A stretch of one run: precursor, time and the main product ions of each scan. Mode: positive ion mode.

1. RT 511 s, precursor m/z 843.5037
ms2 = {843.5080: 100, 515.2672: 37, 516.2614: 22, 569.3091: 16, 243.0853: 10, 570.3099: 8, 493.2750: 6, 349.2089: 4, 133.0980: 3, 674.0455: 3, 515.1818: 3, 215.1757: 3, 218.1969: 3, 570.2050: 3}

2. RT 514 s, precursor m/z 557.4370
ms2 = {557.4386: 100, 295.1508: 7, 303.0623: 6, 233.1491: 6, 310.1266: 6, 203.1421: 5, 296.3194: 5, 304.8119: 5, 439.4837: 5}

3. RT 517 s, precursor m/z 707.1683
ms2 = {707.1699: 100, 355.0692: 12, 356.0731: 11, 357.0657: 9, 299.0625: 7, 223.0658: 6, 361.0257: 5, 362.0284: 5, 360.0290: 5, 301.0540: 4, 225.0487: 4, 371.0988: 3, 285.0083: 3, 300.0610: 3}

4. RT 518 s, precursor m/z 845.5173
ms2 = {845.5235: 100, 543.2842: 26, 517.2747: 19, 184.0719: 19, 709.1627: 17, 284.8137: 12, 707.1907: 10, 708.1743: 9, 173.0891: 9, 518.2820: 8, 342.7733: 7, 137.0948: 7, 353.2592: 7, 647.1555: 7}

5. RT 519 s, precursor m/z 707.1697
ms2 = {707.1788: 100, 223.0665: 9, 355.0706: 9, 360.0292: 8, 301.0635: 7, 357.0718: 7, 299.0605: 6, 285.0149: 6, 300.0612: 5, 225.0492: 5, 287.0085: 5, 167.0527: 5, 359.0351: 4, 356.0728: 4}

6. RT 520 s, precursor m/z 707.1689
ms2 = {707.1664: 100, 224.0646: 13, 299.0579: 10, 300.0626: 10, 704.3964: 9, 301.0535: 9, 287.0143: 9, 356.0700: 8, 131.0877: 8, 357.0641: 8, 357.1938: 8, 285.0010: 7, 430.0881: 7, 285.0194: 7}

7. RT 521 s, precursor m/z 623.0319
ms2 = {540.0067: 100, 623.0303: 94, 477.9882: 39, 558.0153: 29, 393.9701: 25, 475.9931: 25, 455.9853: 21, 413.9774: 20, 331.9544: 16, 541.0096: 15, 415.9719: 14, 351.9575: 13, 457.9844: 9, 289.9419: 9}

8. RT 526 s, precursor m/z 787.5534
ms2 = {787.5521: 100, 184.0723: 10, 284.8058: 7, 282.8154: 6, 266.2843: 5, 357.1447: 5, 773.5721: 5, 115.0538: 5, 281.0927: 5, 266.9883: 5, 311.1676: 5, 706.4300: 5, 267.0874: 4, 199.0904: 4}

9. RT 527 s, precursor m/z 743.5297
ms2 = {743.5305: 100, 265.1408: 3, 184.8885: 3, 323.1082: 3, 350.1254: 3, 170.9785: 3, 299.0567: 2, 258.1743: 2, 519.4396: 2, 242.1429: 2, 328.1665: 2, 272.1172: 2, 741.5232: 2, 604.5367: 2}

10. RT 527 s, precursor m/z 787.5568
ms2 = {787.5603: 100, 190.9032: 13, 124.0887: 8, 284.8187: 7, 184.0735: 6, 403.3163: 5, 164.1165: 5, 362.0457: 5, 180.0748: 5, 357.1914: 5, 768.4286: 5, 245.9323: 5, 195.1080: 4, 347.2988: 4}

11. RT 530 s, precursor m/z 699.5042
ms2 = {699.4984: 100, 319.1551: 3, 284.8127: 2, 259.0467: 2, 359.0299: 2, 173.1405: 2, 355.0706: 2, 171.0132: 2, 206.8910: 2, 697.5172: 2, 297.0836: 2, 305.1910: 2, 473.3862: 2, 265.0985: 2}

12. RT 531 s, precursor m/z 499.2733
ms2 = {499.2739: 100, 497.4002: 16, 403.7729: 6, 254.0571: 5, 215.1942: 5, 366.1413: 5, 123.0445: 4, 179.1794: 4, 140.0443: 4, 162.9009: 4, 497.3455: 4}

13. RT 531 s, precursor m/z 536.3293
ms2 = {309.1047: 100, 253.0428: 82, 365.1665: 81, 366.1746: 17, 310.1074: 15, 421.2321: 11, 254.0451: 10, 282.2794: 9, 327.1140: 8, 271.0517: 6, 147.1192: 5, 499.2748: 5}

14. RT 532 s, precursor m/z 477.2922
ms2 = {253.0421: 100, 309.1033: 49, 365.1674: 16, 147.1170: 14, 310.1075: 9, 254.0500: 5, 271.0512: 5}

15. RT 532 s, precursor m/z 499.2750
ms2 = {497.3940: 100, 499.2729: 46, 284.8186: 9, 95.0879: 7, 416.2072: 6, 188.0832: 5, 478.0995: 5, 255.2290: 5, 267.2365: 4, 230.9052: 4, 210.2206: 4, 313.0878: 4, 243.1397: 4, 313.2470: 4}

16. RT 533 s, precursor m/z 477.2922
ms2 = {253.0422: 100, 309.1005: 29, 147.1181: 18, 254.0449: 18, 95.0899: 17, 271.0506: 11, 365.1641: 9, 121.0137: 7, 173.1340: 6, 177.0128: 6, 153.0721: 5, 145.1014: 5, 251.0401: 4, 207.1771: 4}

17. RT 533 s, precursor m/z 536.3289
ms2 = {365.1667: 100, 309.1055: 94, 253.0445: 77, 282.2783: 35, 366.1679: 26, 254.0513: 16, 310.1067: 15, 147.1157: 9, 421.2392: 9, 383.1768: 8, 299.3026: 7, 281.2991: 7, 283.2809: 7, 422.2337: 6}

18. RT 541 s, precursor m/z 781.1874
ms2 = {781.1877: 100, 356.0723: 18, 355.0696: 14, 357.0652: 12, 299.0575: 12, 223.0639: 11, 359.0251: 9, 301.0561: 8, 300.0634: 7, 285.0054: 6, 373.0997: 6, 371.1002: 5, 358.0728: 5, 429.0874: 5}

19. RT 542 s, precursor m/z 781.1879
ms2 = {781.1888: 100, 355.0680: 18, 357.0678: 14, 299.0600: 11, 359.0272: 10, 356.0678: 10, 300.0619: 7, 360.0250: 6, 223.0651: 6, 225.0452: 6, 358.0666: 6, 301.0584: 5, 285.0088: 4, 224.0627: 4}

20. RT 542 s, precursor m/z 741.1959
ms2 = {299.0601: 100, 167.0555: 66, 359.0262: 62, 239.0934: 43, 300.0640: 24, 344.9774: 24, 225.0451: 23, 355.0705: 19, 281.0500: 17, 285.0053: 17, 360.0302: 17, 301.0582: 15, 415.0396: 15, 168.0563: 12}

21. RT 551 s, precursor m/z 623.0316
ms2 = {540.0060: 100, 623.0304: 89, 477.9887: 42, 558.0161: 36, 475.9972: 24, 455.9837: 21, 393.9701: 18, 415.9690: 16, 413.9779: 15, 331.9554: 15, 541.0129: 11, 351.9600: 11, 457.9818: 9, 289.9419: 8}

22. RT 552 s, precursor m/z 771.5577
ms2 = {771.5575: 100, 179.0003: 5, 437.1884: 5, 182.1127: 5, 599.5108: 5, 184.0720: 5, 290.8216: 4, 435.2797: 4, 199.1486: 4, 617.5146: 4, 545.4282: 4, 180.1033: 4, 284.8124: 4, 398.9906: 4}

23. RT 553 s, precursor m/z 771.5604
ms2 = {771.5610: 100, 318.1203: 5, 546.9844: 5, 195.0861: 4, 255.2478: 4, 294.2363: 4, 295.1192: 4, 518.1774: 4, 273.1468: 4, 168.0777: 4, 202.1527: 4, 280.8679: 4, 307.1815: 4, 284.8126: 4}

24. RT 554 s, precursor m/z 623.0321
ms2 = {540.0054: 100, 623.0312: 91, 477.9885: 41, 558.0175: 39, 475.9949: 25, 393.9703: 24, 455.9879: 20, 331.9518: 18, 413.9760: 16, 415.9701: 13, 541.0109: 12, 457.9841: 9, 351.9567: 8, 289.9401: 7}

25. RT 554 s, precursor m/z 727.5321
ms2 = {727.5335: 100, 421.6824: 4, 686.4412: 4, 119.0817: 4, 161.1270: 4, 606.3846: 4, 190.9017: 4, 299.1331: 4, 685.4011: 4, 125.0773: 4, 685.4418: 4, 322.9564: 3, 359.0438: 3, 389.3483: 3}

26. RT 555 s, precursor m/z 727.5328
ms2 = {727.5367: 100, 190.9023: 17, 687.4203: 7, 375.2379: 6, 175.0322: 5, 695.4789: 5, 186.1188: 5, 725.4604: 5, 222.8860: 5, 107.0518: 4, 199.1401: 4, 377.3056: 4, 243.0935: 4, 299.1075: 4}

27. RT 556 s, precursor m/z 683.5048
ms2 = {683.5037: 100, 190.8816: 9, 164.0091: 9, 348.1432: 8, 681.5189: 8, 114.0917: 8, 141.0570: 7, 187.1391: 7, 522.1168: 7, 259.0587: 7, 216.0905: 6, 266.1349: 6, 137.0941: 6, 222.0740: 6}

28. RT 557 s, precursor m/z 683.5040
ms2 = {683.5095: 100, 355.0675: 10, 190.9032: 8, 163.1508: 7, 176.0811: 6, 369.1563: 6, 309.1160: 6, 298.2698: 6, 211.2083: 5, 181.0949: 5, 125.0112: 5, 202.1049: 5, 221.1449: 5, 153.0428: 5}

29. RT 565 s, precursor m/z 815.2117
ms2 = {355.0692: 100, 299.0636: 92, 239.0970: 66, 285.0123: 48, 356.0688: 38, 359.0323: 33, 167.0553: 29, 225.0429: 27, 300.0626: 21, 240.0942: 20, 344.9789: 20, 149.0431: 17, 221.0873: 17, 418.9956: 16}

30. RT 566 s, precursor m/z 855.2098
ms2 = {855.2069: 100, 355.0701: 44, 359.0266: 24, 357.0730: 21, 356.0746: 21, 299.0606: 20, 360.0229: 17, 167.0561: 14, 300.0612: 14, 223.0600: 12, 361.0287: 12, 285.0102: 12, 301.0623: 10, 225.0578: 8}

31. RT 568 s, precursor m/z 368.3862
ms2 = {368.3902: 100, 102.0947: 12, 121.0999: 5, 228.2304: 5, 209.1190: 4, 144.1376: 4, 212.1975: 4, 111.0748: 4, 163.0732: 4, 103.0945: 3, 298.3105: 3, 256.0813: 3, 262.1044: 3, 152.1039: 3}

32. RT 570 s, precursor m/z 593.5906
ms2 = {310.3083: 100, 311.3096: 27, 327.3347: 21, 309.3287: 16, 181.0875: 8, 277.1355: 7, 269.0439: 7, 312.2976: 7, 159.0205: 6, 151.1502: 6, 255.1764: 6, 310.1746: 6, 447.1455: 6, 177.1227: 6}

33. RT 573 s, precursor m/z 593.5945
ms2 = {310.3104: 100, 327.3328: 23, 311.3102: 19, 309.3242: 12, 282.2775: 6, 328.3306: 5, 312.3205: 5}

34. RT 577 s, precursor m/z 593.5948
ms2 = {310.3089: 100, 311.3120: 25, 327.3375: 20, 309.3242: 14, 328.3348: 6}

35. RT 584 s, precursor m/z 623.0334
ms2 = {540.0056: 100, 623.0307: 85, 477.9876: 53, 558.0187: 37, 413.9740: 29, 475.9947: 25, 393.9665: 22, 455.9824: 20, 415.9689: 19, 331.9521: 19, 289.9433: 15, 541.0142: 11, 351.9592: 10, 457.9850: 9}

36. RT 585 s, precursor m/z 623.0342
ms2 = {540.0067: 100, 623.0313: 65, 477.9870: 40, 558.0222: 28, 393.9706: 18, 475.9881: 18, 455.9864: 16, 415.9736: 14, 331.9512: 11, 413.9781: 9, 541.0182: 8, 287.9474: 8, 353.9544: 7, 559.0280: 7}

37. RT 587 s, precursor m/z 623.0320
ms2 = {540.0052: 100, 623.0347: 77, 477.9865: 37, 558.0156: 33, 393.9702: 25, 475.9925: 23, 413.9744: 21, 455.9899: 21, 541.0096: 16, 351.9644: 15, 415.9669: 13, 331.9496: 9, 457.9865: 9, 395.9662: 9}

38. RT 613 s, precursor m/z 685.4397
ms2 = {685.4358: 100, 184.8930: 7, 216.9143: 5, 229.0737: 5, 683.5198: 5, 349.2368: 5, 146.9180: 4, 145.0628: 4, 195.1051: 4, 156.9874: 4, 221.0115: 4, 149.1318: 4, 305.1747: 4, 452.1995: 4}

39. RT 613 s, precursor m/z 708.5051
ms2 = {495.2643: 100, 551.3278: 79, 607.3964: 62, 608.3925: 45, 663.4562: 41, 496.2669: 29, 439.2010: 25, 664.4528: 22, 552.3269: 18, 665.4703: 8, 440.2100: 7, 609.3951: 7, 553.3450: 6, 607.3180: 6}

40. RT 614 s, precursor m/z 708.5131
ms2 = {495.2668: 100, 551.3300: 91, 607.3883: 73, 663.4561: 45, 496.2680: 33, 552.3317: 33, 608.3956: 26, 439.2014: 20, 664.4510: 18, 497.2761: 8, 553.3279: 7, 665.4631: 7, 609.4067: 5, 608.3376: 5}

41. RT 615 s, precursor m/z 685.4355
ms2 = {685.4357: 100}

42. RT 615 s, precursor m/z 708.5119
ms2 = {551.3287: 100, 495.2644: 89, 607.3913: 73, 663.4531: 40, 552.3320: 35, 496.2690: 34, 608.3962: 30, 439.2025: 21, 664.4553: 20, 553.3328: 8, 440.2085: 8, 609.3943: 7, 665.4586: 5, 497.2690: 5}

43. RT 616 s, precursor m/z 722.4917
ms2 = {685.4364: 100, 495.2646: 25, 551.3286: 24, 607.3898: 20, 552.3295: 9, 496.2690: 8, 608.3968: 7, 663.4506: 6, 686.4355: 6, 439.2053: 5, 664.4487: 4}

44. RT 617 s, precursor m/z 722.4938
ms2 = {685.4344: 100, 551.3267: 23, 495.2642: 16, 552.3292: 16, 607.3818: 9, 686.4393: 9, 663.4583: 8, 439.2067: 7, 496.2684: 6, 273.1841: 5, 685.3333: 4}

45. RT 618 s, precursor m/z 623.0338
ms2 = {540.0089: 100, 623.0309: 91, 477.9924: 37, 558.0201: 31, 393.9717: 31, 541.0006: 24, 351.9579: 24, 475.9980: 24, 413.9763: 24, 415.9739: 23, 455.9941: 19, 287.9477: 16, 289.9411: 15, 476.9987: 15}

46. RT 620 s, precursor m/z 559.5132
ms2 = {559.5175: 100, 184.9852: 10, 226.9481: 7, 302.8682: 7, 191.0306: 7, 315.1126: 6, 389.1600: 6, 391.3133: 6, 323.1567: 6, 517.4352: 5, 305.1362: 5, 489.0246: 5, 158.9876: 5, 270.8327: 5}

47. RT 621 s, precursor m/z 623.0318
ms2 = {540.0073: 100, 623.0275: 78, 558.0176: 40, 477.9811: 27, 331.9554: 20, 247.9321: 14, 457.9885: 13, 475.9789: 13, 204.9757: 13, 455.9854: 13, 413.9758: 12, 309.9529: 12, 541.0076: 12, 415.9735: 12}

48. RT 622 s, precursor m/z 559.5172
ms2 = {559.5129: 100, 226.9554: 7, 242.8436: 6, 137.0596: 6, 205.0447: 6, 115.0407: 6, 200.0372: 6, 211.9913: 6, 291.1797: 6, 329.1880: 5, 225.0802: 5, 268.8257: 5, 335.2297: 5, 148.9813: 5}

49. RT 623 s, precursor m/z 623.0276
ms2 = {540.0102: 100, 623.0237: 100, 413.9806: 51, 393.9637: 47, 415.9731: 42, 558.0153: 41, 477.9906: 36, 541.0049: 32, 475.9816: 31, 331.9519: 26, 351.9525: 25, 373.9634: 22, 269.9406: 20, 352.9476: 17}

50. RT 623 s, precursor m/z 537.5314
ms2 = {282.2768: 100, 281.2939: 22, 299.3012: 21, 283.2801: 10, 381.7963: 7, 319.7939: 5, 309.1114: 4}

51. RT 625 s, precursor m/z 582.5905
ms2 = {282.2773: 100, 299.3046: 33, 283.2806: 18, 281.2916: 12, 537.5320: 5, 300.3105: 5}

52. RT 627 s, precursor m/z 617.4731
ms2 = {559.5180: 100, 560.5225: 41, 615.5851: 11, 455.9812: 5, 274.8765: 5, 477.9680: 5, 159.0404: 5, 287.9458: 4, 561.4577: 4, 165.1084: 4}

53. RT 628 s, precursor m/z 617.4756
ms2 = {559.5163: 100, 560.5238: 41, 615.5633: 21, 561.5196: 10, 560.4793: 9, 281.9509: 7, 357.1656: 6, 283.0218: 6, 572.1419: 6, 337.2701: 5, 559.0793: 5, 137.0570: 5, 559.4089: 5, 180.9501: 4}

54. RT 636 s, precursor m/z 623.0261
ms2 = {540.0029: 100, 623.0336: 92, 558.0085: 40, 477.9958: 34, 413.9783: 30, 541.0023: 24, 455.9890: 22, 393.9674: 19, 475.9898: 17, 311.9481: 17, 318.9732: 15, 218.9174: 13, 373.9667: 13, 165.9474: 12}

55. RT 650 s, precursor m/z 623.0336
ms2 = {540.0074: 100, 623.0280: 46, 558.0118: 29, 477.9861: 17, 248.9834: 15, 541.0134: 15, 457.9799: 15, 331.9477: 13, 216.9247: 13, 267.9439: 12, 226.9754: 12, 415.9763: 11, 175.0347: 11, 332.9008: 11}

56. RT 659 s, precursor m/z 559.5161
ms2 = {559.5183: 100, 158.9632: 8, 285.1156: 8, 197.0727: 7, 421.1877: 6, 557.3594: 6, 281.0028: 6, 176.0616: 6, 339.1283: 6, 289.0801: 6, 157.0036: 6, 137.0514: 5, 310.9073: 5, 238.9224: 5}

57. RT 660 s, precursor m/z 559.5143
ms2 = {559.5182: 100, 162.0509: 16, 158.9637: 13, 217.0753: 10, 184.9821: 9, 349.2003: 9, 184.8897: 8, 267.1180: 8, 265.1252: 7, 300.1243: 7, 189.0587: 7, 421.2318: 7, 403.1843: 6, 290.1340: 6}

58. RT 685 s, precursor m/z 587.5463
ms2 = {587.5463: 100, 216.9178: 5, 317.1018: 5, 247.0503: 4, 174.0546: 4, 315.1933: 4, 148.9781: 4, 158.9675: 4, 179.1107: 3, 152.0451: 3, 232.0967: 3, 173.0102: 3, 361.2626: 3, 451.2547: 3}

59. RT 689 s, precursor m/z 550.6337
ms2 = {550.6265: 100, 176.0699: 12, 162.0499: 10, 158.9650: 9, 182.8986: 9, 239.1145: 8, 302.9713: 8, 417.2046: 7, 108.9522: 7, 221.0708: 7, 303.0122: 6, 209.0193: 6, 311.1194: 6, 210.9721: 6}

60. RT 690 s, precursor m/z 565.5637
ms2 = {282.2791: 100, 310.3085: 94, 226.9514: 22, 283.2855: 22, 281.2901: 20, 309.3239: 19, 311.3168: 18, 327.3335: 12, 299.3110: 9, 158.9618: 8, 284.2921: 4, 310.2260: 4}

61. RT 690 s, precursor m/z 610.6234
ms2 = {282.2794: 100, 310.3103: 95, 327.3386: 52, 281.2970: 32, 299.2997: 29, 311.3194: 21, 283.2809: 18, 300.3120: 17, 309.3260: 15, 565.5673: 15, 566.5762: 9, 128.9568: 8, 309.2675: 8, 226.9593: 8}

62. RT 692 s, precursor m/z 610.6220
ms2 = {310.3109: 100, 282.2800: 95, 299.3050: 46, 327.3368: 39, 309.3272: 25, 281.2913: 22, 311.3113: 18, 283.2793: 16, 565.5637: 10, 300.3044: 7, 328.3425: 6, 158.9617: 5, 237.0711: 5, 328.3059: 5}

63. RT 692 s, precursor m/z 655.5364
ms2 = {587.5491: 100, 588.5483: 25, 587.4789: 12, 589.5580: 9, 216.9252: 5, 519.2761: 5, 249.1096: 5, 653.5685: 5, 590.5713: 4, 559.4056: 4, 135.0022: 4, 201.0467: 4, 215.9627: 4}

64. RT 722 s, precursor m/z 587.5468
ms2 = {587.5428: 100, 132.9902: 12, 170.0372: 9, 213.0114: 9, 317.2084: 9, 226.9471: 9, 162.0475: 9, 203.0642: 8, 347.1399: 7, 219.0248: 7, 393.2316: 7, 177.0463: 7, 418.3114: 6, 270.0326: 6}

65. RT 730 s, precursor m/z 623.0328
ms2 = {540.0050: 100, 623.0339: 99, 477.9893: 45, 558.0170: 40, 475.9960: 30, 413.9753: 29, 455.9878: 25, 393.9741: 18, 541.0082: 14, 457.9846: 12, 415.9704: 10, 289.9400: 9, 331.9565: 9, 351.9619: 9}

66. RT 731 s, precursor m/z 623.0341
ms2 = {540.0070: 100, 623.0374: 67, 477.9879: 39, 393.9694: 29, 558.0122: 26, 475.9950: 23, 216.9222: 19, 455.9929: 17, 413.9758: 16, 415.9677: 16, 226.9572: 15, 457.9936: 12, 204.9753: 11, 290.9274: 11}

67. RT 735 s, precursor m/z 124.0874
ms2 = {124.0888: 100, 107.0614: 11, 121.0832: 8, 108.0584: 5, 120.0886: 5, 108.0743: 4}

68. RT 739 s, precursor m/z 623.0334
ms2 = {540.0065: 100, 623.0328: 78, 477.9893: 40, 558.0168: 33, 475.9941: 22, 393.9697: 20, 413.9748: 20, 455.9879: 19, 415.9714: 16, 331.9530: 12, 541.0096: 11, 289.9422: 9, 373.9639: 8, 478.9879: 7}

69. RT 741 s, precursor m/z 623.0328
ms2 = {540.0062: 100, 623.0314: 98, 477.9896: 44, 558.0211: 26, 475.9949: 25, 393.9691: 20, 455.9874: 19, 413.9766: 17, 351.9590: 17, 541.0085: 14, 331.9559: 13, 415.9710: 13, 289.9445: 9, 478.9875: 8}

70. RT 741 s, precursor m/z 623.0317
ms2 = {540.0052: 100, 623.0312: 90, 477.9902: 46, 558.0164: 35, 393.9703: 29, 475.9930: 29, 455.9875: 25, 415.9714: 22, 413.9735: 17, 331.9534: 15, 541.0132: 14, 351.9607: 14, 333.9497: 9, 353.9533: 7}

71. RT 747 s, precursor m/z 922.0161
ms2 = {922.0110: 100, 622.0226: 15, 789.9861: 7, 839.8756: 4, 846.1580: 4, 252.1062: 4, 737.6291: 3, 623.0316: 3, 190.0884: 3, 537.6965: 3, 811.7051: 3, 251.1224: 3, 294.1238: 3}

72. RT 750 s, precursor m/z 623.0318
ms2 = {540.0054: 100, 623.0309: 88, 477.9887: 43, 558.0169: 33, 393.9687: 25, 455.9862: 25, 475.9930: 21, 413.9756: 16, 415.9732: 15, 541.0065: 13, 331.9541: 13, 351.9574: 10, 289.9436: 8, 457.9828: 7}

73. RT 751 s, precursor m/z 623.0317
ms2 = {540.0054: 100, 623.0318: 84, 477.9906: 40, 558.0166: 39, 393.9706: 27, 475.9919: 27, 455.9877: 21, 415.9714: 16, 331.9531: 15, 413.9746: 14, 541.0075: 11, 351.9583: 10, 457.9860: 8, 289.9417: 6}

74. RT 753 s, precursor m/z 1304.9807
ms2 = {701.9660: 100, 703.9686: 35, 702.9663: 15, 1304.9840: 11, 683.9546: 10, 711.9569: 8, 704.9720: 8, 701.8914: 7, 703.8960: 6, 685.9549: 6, 622.0256: 5}

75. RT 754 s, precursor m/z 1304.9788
ms2 = {701.9639: 100, 703.9659: 36, 1304.9833: 13, 702.9598: 11, 683.9535: 11, 711.9552: 9}

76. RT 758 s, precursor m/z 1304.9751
ms2 = {701.9634: 100, 703.9606: 42, 702.9647: 19, 1304.9707: 15, 683.9512: 13, 711.9554: 9, 685.9515: 7, 724.9806: 6, 704.9749: 5}

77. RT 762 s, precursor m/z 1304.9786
ms2 = {701.9635: 100, 703.9609: 44, 1304.9834: 18, 702.9638: 15, 683.9516: 13, 711.9571: 9, 685.9550: 8, 704.9614: 6, 701.8209: 4, 622.0245: 4}

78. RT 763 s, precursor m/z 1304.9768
ms2 = {701.9641: 100, 703.9621: 39, 702.9681: 18, 1304.9866: 17, 683.9487: 13, 711.9706: 7, 685.9696: 6, 622.0307: 5, 704.9548: 5, 713.9520: 4}

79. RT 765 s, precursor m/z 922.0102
ms2 = {922.0115: 100, 622.0231: 10, 178.9787: 5, 721.9681: 4, 705.9871: 3, 258.9036: 3, 605.5950: 3, 851.1460: 3, 296.9089: 3, 301.0929: 3, 314.8748: 2, 301.1405: 2, 857.0023: 2, 895.5248: 2}

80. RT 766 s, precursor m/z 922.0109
ms2 = {922.0105: 100, 622.0263: 11, 280.8803: 5, 282.8851: 4, 178.9737: 4, 721.9406: 4, 301.1313: 3, 677.9822: 3, 254.8825: 3, 226.8877: 2, 739.9600: 2, 288.8801: 2, 565.9727: 2, 264.8734: 2}

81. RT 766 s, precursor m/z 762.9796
ms2 = {677.9639: 100, 602.0236: 96, 695.9704: 90, 721.9583: 79, 739.9586: 47, 540.0129: 39, 722.9642: 32, 696.9897: 24, 622.0248: 20, 678.9607: 20, 647.9516: 19, 693.9597: 17, 675.9697: 16, 649.9525: 14}

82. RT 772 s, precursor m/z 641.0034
ms2 = {602.0220: 100, 622.0316: 41, 603.0084: 30, 582.0052: 28, 180.8949: 23, 576.0135: 22, 517.9830: 21, 538.0290: 19, 540.0049: 19, 178.9343: 18, 252.8815: 18, 348.8285: 18, 476.2627: 18, 437.8540: 17}

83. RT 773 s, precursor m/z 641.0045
ms2 = {602.0143: 100, 518.0029: 25, 622.0156: 18, 603.0505: 14, 582.0368: 13, 508.4122: 12, 455.9805: 12, 586.8185: 12, 561.9935: 11, 318.7847: 11, 352.0277: 11, 485.2072: 11, 267.0261: 10, 548.3772: 9}

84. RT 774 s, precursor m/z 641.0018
ms2 = {602.0178: 100, 603.0241: 46, 520.0114: 33, 518.0085: 28, 641.0048: 27, 519.0038: 26, 621.9948: 25, 604.0320: 23, 282.8878: 18, 603.6243: 16, 451.9724: 16, 540.0035: 16}

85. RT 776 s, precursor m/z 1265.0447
ms2 = {644.0126: 100, 622.0234: 11, 645.0097: 10, 643.9210: 9}

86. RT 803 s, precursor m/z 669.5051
ms2 = {622.0339: 100, 623.0415: 13, 602.0425: 11, 603.0403: 6, 621.9515: 5, 540.0192: 5, 582.0159: 5}

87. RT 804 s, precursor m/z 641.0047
ms2 = {602.0255: 100, 641.0089: 20, 603.0280: 12, 622.0272: 7, 541.9976: 7, 562.0044: 7, 540.0115: 7, 637.9833: 6, 518.0002: 4, 201.0174: 4}

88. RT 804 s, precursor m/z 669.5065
ms2 = {622.0286: 100, 602.0201: 17, 623.0316: 13, 539.9996: 9, 477.9858: 9, 603.0228: 5, 621.9388: 5, 291.9418: 5, 427.7639: 5, 125.9906: 5, 283.9288: 4, 350.9513: 4, 541.0104: 4, 648.9907: 4}

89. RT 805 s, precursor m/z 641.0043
ms2 = {602.0226: 100, 603.0364: 24, 518.0123: 15, 641.0021: 9, 622.0465: 7, 476.1039: 7, 503.8200: 6, 540.0042: 6, 599.9459: 5, 455.9820: 5, 582.0197: 5, 475.9551: 5, 604.0320: 5, 415.9793: 5}

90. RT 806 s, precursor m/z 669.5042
ms2 = {622.0291: 100, 623.0347: 15, 540.0097: 11, 602.0198: 10, 621.9360: 6, 603.0403: 5}

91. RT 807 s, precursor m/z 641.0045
ms2 = {602.0219: 100, 641.0137: 26, 603.0253: 25, 582.0343: 18, 455.9861: 16, 581.9890: 14, 518.0248: 12, 617.9708: 11, 601.9447: 10, 604.0188: 10, 393.9763: 9, 542.0031: 9, 384.8935: 9, 631.0247: 9}

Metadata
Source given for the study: Coral
Mass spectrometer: Q Exactive
Study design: Non-targeted metabolomics of coral fractions separated into mitochondria and algal symbiont organelle preparations. Samples include whole coral, mitochondrial and symbiont fractions, some at several time points (T1, T2, T4, T16).
Data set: Coral Organelles
Accession: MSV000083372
